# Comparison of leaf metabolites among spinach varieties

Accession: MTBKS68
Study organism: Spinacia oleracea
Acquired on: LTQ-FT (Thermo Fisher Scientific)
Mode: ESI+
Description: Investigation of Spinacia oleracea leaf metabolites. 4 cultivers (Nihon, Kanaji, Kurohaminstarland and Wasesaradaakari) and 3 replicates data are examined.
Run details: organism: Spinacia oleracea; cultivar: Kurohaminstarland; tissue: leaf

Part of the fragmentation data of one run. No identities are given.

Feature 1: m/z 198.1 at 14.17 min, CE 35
181.3 1.00

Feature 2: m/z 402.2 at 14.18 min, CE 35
115.3 0.06, 222.3 0.08, 223.0 0.39, 252.3 0.27, 253.1 1.00, 258.6 0.18, 294.9 0.36, 313.4 0.06, 379.5 0.04, 382.7 0.06, 383.7 0.12, 384.5 0.41

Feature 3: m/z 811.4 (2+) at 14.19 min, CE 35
666.2 0.12, 666.9 0.05, 680.2 0.57, 680.9 0.13, 722.8 0.14, 723.5 0.04, 736.8 1.00, 737.6 0.31, 788.5 0.18, 793.4 0.05, 794.3 0.06, 995.5 0.05, 1066.5 0.07, 1164.5 0.10, 1165.5 0.17, 1166.6 0.06, 1222.6 0.09

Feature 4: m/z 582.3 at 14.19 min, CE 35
181.2 0.87, 198.2 1.00

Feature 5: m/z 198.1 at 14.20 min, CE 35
181.1 1.00

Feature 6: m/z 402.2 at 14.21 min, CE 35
133.1 0.13, 140.2 0.11, 205.3 0.07, 222.4 0.15, 223.1 0.54, 240.5 0.13, 251.8 0.12, 252.5 0.37, 253.1 1.00, 258.8 0.27, 271.4 0.06, 288.1 0.07, 294.3 0.15, 294.9 0.53, 316.9 0.11, 338.3 0.07, 342.1 0.07, 355.9 0.18, 357.4 0.11, 358.2 0.20, 363.6 0.07, 364.2 0.08, 378.9 0.29, 383.9 0.06, 384.6 0.44, 385.2 0.12, 393.8 0.07, 394.5 0.09

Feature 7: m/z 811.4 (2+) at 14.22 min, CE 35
666.2 0.09, 679.8 0.08, 680.4 0.48, 723.1 0.13, 728.0 0.06, 736.4 0.19, 737.1 1.00, 788.3 0.14, 789.0 0.08, 793.7 0.07, 1065.5 0.05, 1066.4 0.06, 1164.5 0.06, 1165.5 0.16, 1166.6 0.05, 1222.5 0.08

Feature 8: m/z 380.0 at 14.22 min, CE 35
311.9 1.00

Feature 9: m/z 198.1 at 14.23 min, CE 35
181.1 1.00

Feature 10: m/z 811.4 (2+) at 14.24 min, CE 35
666.2 0.14, 680.2 0.49, 680.9 0.22, 723.0 0.23, 736.7 1.00, 737.4 0.35, 788.6 0.21, 793.6 0.09, 995.4 0.04, 1065.5 0.06, 1066.5 0.09, 1164.5 0.07, 1165.5 0.20, 1166.8 0.05, 1222.6 0.13, 1223.5 0.05

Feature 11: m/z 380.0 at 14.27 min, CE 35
311.9 1.00

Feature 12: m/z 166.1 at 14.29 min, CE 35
120.2 1.00, 149.0 0.05
